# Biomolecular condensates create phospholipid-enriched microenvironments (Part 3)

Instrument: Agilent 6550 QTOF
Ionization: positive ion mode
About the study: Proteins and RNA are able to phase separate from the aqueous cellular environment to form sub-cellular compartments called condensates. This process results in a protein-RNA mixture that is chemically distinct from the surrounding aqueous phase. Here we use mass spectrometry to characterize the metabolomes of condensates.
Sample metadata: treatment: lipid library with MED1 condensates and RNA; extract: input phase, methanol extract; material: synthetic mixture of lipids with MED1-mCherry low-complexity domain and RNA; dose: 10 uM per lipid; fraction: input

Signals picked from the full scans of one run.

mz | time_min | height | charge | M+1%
419.087 | 0.61 | 1.8e5 | 1 | 23
201.103 | 0.61 | 9.7e4 | - | -
371.315 | 0.61 | 4.8e4 | - | -
229.097 | 0.61 | 3.8e4 | - | -
329.096 | 0.61 | 3.4e4 | - | -
307.114 | 0.62 | 8.9e5 | 1 | 13
420.332 | 0.62 | 9.9e4 | - | -
983.103 | 0.62 | 5.0e4 | 1 | 52
901.237 | 0.62 | 4.2e4 | - | -
321.130 | 0.64 | 5.4e4 | - | -
638.101 | 0.66 | 2.5e5 | 1 | 31
623.136 | 0.66 | 4.1e4 | - | -
237.221 | 0.70 | 4.6e4 | - | -
952.171 | 0.72 | 3.3e4 | - | -
931.194 | 0.74 | 1.2e5 | 1 | 31
260.166 | 0.74 | 7.7e4 | - | -
223.206 | 0.74 | 6.3e4 | - | -
132.066 | 0.77 | 7.8e4 | - | -
292.114 | 0.77 | 6.5e4 | - | -
296.106 | 0.77 | 4.7e4 | - | -
293.100 | 0.79 | 2.0e7 | 1 | 14
930.192 | 0.79 | 3.3e5 | - | -
371.075 | 0.79 | 8.8e4 | - | -
331.053 | 0.79 | 5.2e4 | - | -
168.102 | 0.79 | 3.4e4 | - | -
160.061 | 0.80 | 2.0e5 | - | -
89.071 | 0.80 | 4.8e4 | - | -
236.165 | 0.80 | 4.7e4 | - | -
235.093 | 0.82 | 1.2e5 | - | -
159.076 | 0.82 | 7.9e4 | - | -
187.071 | 0.82 | 7.7e4 | - | -
131.082 | 0.82 | 7.1e4 | - | -
189.087 | 0.84 | 1.4e5 | - | -
247.093 | 0.84 | 5.0e4 | - | -
143.082 | 0.84 | 4.3e4 | - | -
649.124 | 0.87 | 1.6e5 | - | -
650.130 | 0.87 | 1.1e5 | 1 | 34
251.237 | 0.87 | 1.0e5 | - | -
354.285 | 0.89 | 3.3e4 | - | -
440.268 | 1.00 | 4.2e4 | - | -
